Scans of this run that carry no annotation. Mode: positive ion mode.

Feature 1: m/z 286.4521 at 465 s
m/z	99.085	103.075	125.092	134.974	141.084	154.125	169.187	185.109	185.136	199.162	211.211	212.222	257.193	267.161	275.204	277.706	284.288	284.327
Abundance	34	32	30	28	33	34	37	31	29	32	32	32	28	100	41	36	46	72

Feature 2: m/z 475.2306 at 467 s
m/z	126.942	200.022	282.117	285.015	324.101	332.113	333.129	334.114	409.156	414.131	437.019	438.023	439.017	440.020	441.017	443.013	473.002	473.115
Abundance	7	6	8	7	6	6	6	6	8	6	54	33	100	21	48	8	25	12

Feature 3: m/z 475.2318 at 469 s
m/z	181.031	219.159	247.061	273.179	280.095	327.719	337.235	343.044	391.121	437.019	437.883	438.030	439.018	440.019	441.014	472.115	473.084	473.352
Abundance	8	10	7	7	8	7	7	8	8	100	7	16	99	32	53	8	9	11

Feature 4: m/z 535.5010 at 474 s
m/z	195.982	217.158	251.107	286.186	325.149	371.180	373.864	376.168	394.078	423.069	435.251	447.226	456.044	468.143	475.214	501.982	507.233	533.829
Abundance	71	75	78	79	89	76	86	73	75	79	100	90	76	83	79	71	97	73

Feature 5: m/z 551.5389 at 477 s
m/z	261.098	319.156	327.194	371.156	376.057	403.049	422.221	447.209	449.227	449.257	461.199	461.235	508.249	523.270	524.271	534.258	548.651	549.999
Abundance	65	47	45	45	46	76	44	43	53	47	45	73	65	57	62	100	45	51

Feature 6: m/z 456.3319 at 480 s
m/z	105.034	129.031	177.012	215.177	379.071	385.053	393.158	398.105	406.106	418.128	419.125	420.029	420.124	421.127	422.116	423.272	426.052	454.108
Abundance	7	8	7	8	7	7	7	7	14	51	21	11	42	15	12	7	10	100

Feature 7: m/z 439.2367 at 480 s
m/z	115.033	127.011	131.078	194.046	275.159	368.130	370.124	401.042	402.051	403.039	404.041	404.106	405.037	405.111	406.103	407.108	429.001	437.116
Abundance	8	6	7	8	6	15	7	25	12	36	9	100	11	19	88	11	6	8

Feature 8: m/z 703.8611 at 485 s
m/z	128.941	193.099	226.952	234.153	235.128	236.131	252.129	275.158	276.160	346.243	362.236	363.249	364.249	365.251	430.909	639.215	701.193	701.487
Abundance	6	7	8	8	73	7	6	6	7	13	6	100	42	8	7	5	10	5

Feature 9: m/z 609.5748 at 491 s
m/z	476.218	477.221	478.240	487.243	503.240	504.247	515.242	518.230	521.253	531.238	532.239	549.243	550.256	551.257	559.235	560.229	577.245	591.258
Abundance	30	31	28	22	37	35	30	23	24	59	31	30	100	22	46	24	29	41

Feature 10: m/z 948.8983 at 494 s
m/z	140.063	226.963	345.248	395.173	450.332	488.859	641.266	690.448	778.258	847.387	848.350	848.439	849.340	852.426	916.378	930.430	931.307	931.399
Abundance	85	68	68	68	71	80	89	88	76	73	92	70	71	67	100	97	86	70

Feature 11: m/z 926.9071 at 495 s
m/z	277.088	345.240	359.159	360.157	553.230	664.347	675.293	707.328	708.331	741.368	756.287	876.416	882.435	895.405	909.433	910.440	923.018	924.004
Abundance	67	56	68	58	95	66	86	65	65	62	61	83	66	60	100	70	61	69

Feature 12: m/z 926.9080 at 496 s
m/z	154.120	277.082	281.133	377.168	409.194	479.001	508.210	553.222	657.297	675.306	757.276	794.323	876.407	880.445	894.424	908.421	909.439	923.013
Abundance	39	66	38	75	48	42	48	64	43	40	39	66	100	41	52	92	39	47

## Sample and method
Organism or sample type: Cyanobacteria
MS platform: maXis
Preparation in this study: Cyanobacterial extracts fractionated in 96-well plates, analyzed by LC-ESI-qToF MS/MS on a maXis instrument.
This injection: method: LC-ESI-qToF MS/MS, maXis
Data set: Cyanobacteria
